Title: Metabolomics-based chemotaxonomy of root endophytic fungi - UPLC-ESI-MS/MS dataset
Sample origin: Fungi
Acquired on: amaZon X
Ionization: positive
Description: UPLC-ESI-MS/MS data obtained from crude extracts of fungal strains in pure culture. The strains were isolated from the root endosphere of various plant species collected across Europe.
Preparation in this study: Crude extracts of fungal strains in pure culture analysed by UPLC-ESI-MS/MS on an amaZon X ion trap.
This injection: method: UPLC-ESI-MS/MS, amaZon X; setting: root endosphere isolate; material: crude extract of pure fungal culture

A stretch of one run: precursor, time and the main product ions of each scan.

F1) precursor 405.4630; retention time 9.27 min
**++ (4-15%)** 139.1569, 200.9840, 213.0034, 239.0099, 267.0095, 377.1699
**+++ (15-50%)** 199.0119, 388.1505, 389.1473
**++++ (50-100%)** 387.1154

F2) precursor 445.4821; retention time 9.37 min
**+++ (15-50%)** 428.1558, 429.1194
**++++ (50-100%)** 427.1572

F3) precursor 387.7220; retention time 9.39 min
**+++ (15-50%)** 175.1487, 201.0603, 238.9879, 279.0209, 293.0555, 317.0684, 371.1196
**++++ (50-100%)** 198.9650, 212.9691, 237.0153

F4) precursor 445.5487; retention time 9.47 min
**+ (0-4%)** 218.9878, 221.0370, 247.1036, 425.2551
**++ (4-15%)** 249.2181, 359.0999
**+++ (15-50%)** 428.1436, 429.1378
**++++ (50-100%)** 427.1513

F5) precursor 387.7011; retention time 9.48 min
**+++ (15-50%)** 201.1458, 213.0034, 236.9748, 279.0397, 293.0448, 331.0705, 345.0432, 359.1123
**++++ (50-100%)** 198.9977, 369.1544

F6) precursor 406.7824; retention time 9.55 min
**++ (4-15%)** 177.1798, 293.0579, 307.1343, 322.0912, 333.0728
**+++ (15-50%)** 198.9749, 387.1378, 390.1147
**++++ (50-100%)** 321.0970, 389.1213

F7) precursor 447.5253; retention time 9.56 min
**+ (0-4%)** 427.1851, 428.1173, 431.1503
**++ (4-15%)** 221.9922, 250.1606, 419.1547, 429.1988
**+++ (15-50%)** 222.9637
**++++ (50-100%)** 220.9534, 249.1592

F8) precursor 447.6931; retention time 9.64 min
**++ (4-15%)** 221.9226, 250.1954, 419.1525, 428.0950, 430.2011, 431.1359
**+++ (15-50%)** 222.9478, 429.1982
**++++ (50-100%)** 220.9571, 249.1529

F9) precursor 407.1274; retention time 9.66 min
**++ (4-15%)** 201.0015, 227.0506, 267.0544, 321.0998, 377.1829, 390.1069
**+++ (15-50%)** 199.0217, 388.1345, 389.1261
**++++ (50-100%)** 387.1533

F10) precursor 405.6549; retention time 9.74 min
**++ (4-15%)** 213.0043, 227.0258, 267.0312, 359.1439, 377.1302
**+++ (15-50%)** 199.0018, 201.0536, 388.0959, 389.1134
**++++ (50-100%)** 387.1189

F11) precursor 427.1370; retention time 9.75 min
**++ (4-15%)** 187.1430, 288.9966, 349.1405, 390.0561, 410.1079
**+++ (15-50%)** 220.9287, 389.1302, 408.1369, 409.1234
**++++ (50-100%)** 407.1268

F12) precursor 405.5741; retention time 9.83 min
**++ (4-15%)** 139.1330, 201.0154, 267.0397, 363.1097, 377.2103, 386.1602, 389.1057
**+++ (15-50%)** 198.9953, 388.1200
**++++ (50-100%)** 387.1150
